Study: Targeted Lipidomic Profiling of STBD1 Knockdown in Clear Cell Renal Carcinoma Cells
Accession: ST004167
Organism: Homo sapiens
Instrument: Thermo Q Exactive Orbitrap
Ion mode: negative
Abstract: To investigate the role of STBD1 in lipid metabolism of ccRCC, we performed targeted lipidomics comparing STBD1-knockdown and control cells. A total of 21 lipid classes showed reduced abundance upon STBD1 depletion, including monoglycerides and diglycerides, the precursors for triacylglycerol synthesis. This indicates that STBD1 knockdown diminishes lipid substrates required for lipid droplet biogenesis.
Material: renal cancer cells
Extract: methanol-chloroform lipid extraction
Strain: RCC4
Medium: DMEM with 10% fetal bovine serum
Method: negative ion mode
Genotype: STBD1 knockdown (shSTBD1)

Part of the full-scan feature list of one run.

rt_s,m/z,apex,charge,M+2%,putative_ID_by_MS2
966,1456.027,1.9e5,1,42,
1007,248.961,4.9e5,1,-,
1012,293.176,5.1e5,-,-,C17H25O4-
1030,311.202,2.1e5,1,-,
1070,325.218,1.8e5,-,-,C22H29O2-
1128,492.109,1.7e5,-,-,
1212,205.839,2.0e5,-,-,
1218,207.836,1.9e5,-,-,
1223,248.973,1.2e7,-,-,
1225,231.931,1.8e5,-,-,
1228,306.919,2.4e5,-,-,
1229,249.977,5.7e5,-,-,
1229,510.882,3.1e5,1,35,
1229,646.857,3.1e5,1,30,
1229,578.869,3.1e5,1,38,
1229,714.844,2.9e5,1,26,
1229,782.832,2.5e5,1,36,
1229,442.894,2.5e5,1,30,
1229,374.907,1.9e5,-,-,
1231,833.795,1.2e6,1,-,
1231,823.766,4.9e5,1,47,
1231,850.784,4.5e5,1,-,
1231,235.926,3.4e5,1,-,
1231,604.872,1.8e5,-,-,
1233,316.948,1.0e6,1,2,
1233,248.961,7.5e5,1,-,
1233,947.772,5.7e5,1,27,
1233,672.859,2.1e5,-,-,
1233,536.884,1.8e5,-,-,
1233,740.847,1.8e5,-,-,
1234,588.898,1.3e6,1,5,
1234,520.910,1.3e6,1,3,
1234,452.923,1.2e6,1,3,
1234,656.886,9.9e5,1,4,
1234,384.936,8.9e5,1,3,
1234,724.873,8.9e5,1,5,
1234,792.861,7.0e5,1,7,
1234,860.848,5.8e5,1,7,
1234,928.836,3.6e5,1,-,
1234,996.823,2.7e5,1,-,
1306,205.839,8.3e5,-,-,
1306,207.836,8.2e5,-,-,
1306,215.868,3.8e5,-,-,
1306,217.865,2.7e5,-,-,
1306,231.931,1.8e5,-,-,
